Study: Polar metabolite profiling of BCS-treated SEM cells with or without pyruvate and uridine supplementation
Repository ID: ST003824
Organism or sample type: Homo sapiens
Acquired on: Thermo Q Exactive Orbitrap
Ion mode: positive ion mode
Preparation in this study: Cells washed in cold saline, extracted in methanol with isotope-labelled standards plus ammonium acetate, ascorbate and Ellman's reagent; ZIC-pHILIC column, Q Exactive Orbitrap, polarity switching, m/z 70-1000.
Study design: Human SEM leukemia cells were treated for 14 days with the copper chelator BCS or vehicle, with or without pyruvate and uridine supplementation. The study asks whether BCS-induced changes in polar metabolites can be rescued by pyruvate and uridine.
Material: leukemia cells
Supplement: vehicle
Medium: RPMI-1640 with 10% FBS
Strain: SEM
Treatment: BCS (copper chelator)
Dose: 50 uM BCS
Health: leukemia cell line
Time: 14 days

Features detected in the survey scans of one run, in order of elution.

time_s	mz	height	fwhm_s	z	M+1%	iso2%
577	333.058	2.0e5	10	-	-	-
577	377.048	1.5e5	10	-	-	-
577	145.097	1.4e5	9	-	-	-
577	354.058	1.2e5	6	-	-	-
577	274.103	1.1e5	21	-	-	-
577	260.075	1.1e5	7	-	-	-
577	160.133	1.0e5	27	-	-	-
577	172.152	1.0e5	517	-	-	-
577	339.062	9.8e4	7	-	-	-
577	319.078	9.6e4	9	-	-	-
577	170.117	6.9e4	16	-	-	-
577	196.125	6.8e4	13	-	-	-
577	198.148	6.3e4	13	-	-	-
577	71.085	4.7e4	12	-	-	-
579	238.044	6.4e5	7	-	-	-
579	371.039	5.2e5	13	-	-	-
579	170.042	4.8e5	9	-	-	-
579	146.165	4.6e5	19	-	-	-
579	317.081	4.4e5	10	-	-	-
579	537.040	4.0e5	25	1	28	14
579	89.054	2.5e5	9	-	-	-
579	295.112	2.2e5	12	-	-	-
579	232.081	1.9e5	12	-	-	-
579	198.052	1.7e5	7	-	-	-
579	144.138	1.4e5	25	-	-	-
579	387.138	1.3e5	9	-	-	-
579	421.333	1.2e5	33	-	-	-
579	75.031	1.1e5	9	-	-	-
579	559.019	9.4e4	7	-	-	-
579	260.026	9.2e4	7	-	-	-
579	333.175	8.9e4	6	-	-	-
579	374.043	8.7e4	10	-	-	-
579	295.210	8.1e4	33	-	-	-
579	386.190	6.5e4	9	-	-	-
579	198.112	6.0e4	13	-	-	-
579	415.006	5.9e4	15	-	-	-
579	152.016	5.2e4	18	-	-	-
579	584.143	4.8e4	7	-	-	-
580	153.070	2.0e5	13	-	-	-
580	107.065	1.9e5	10	-	-	-
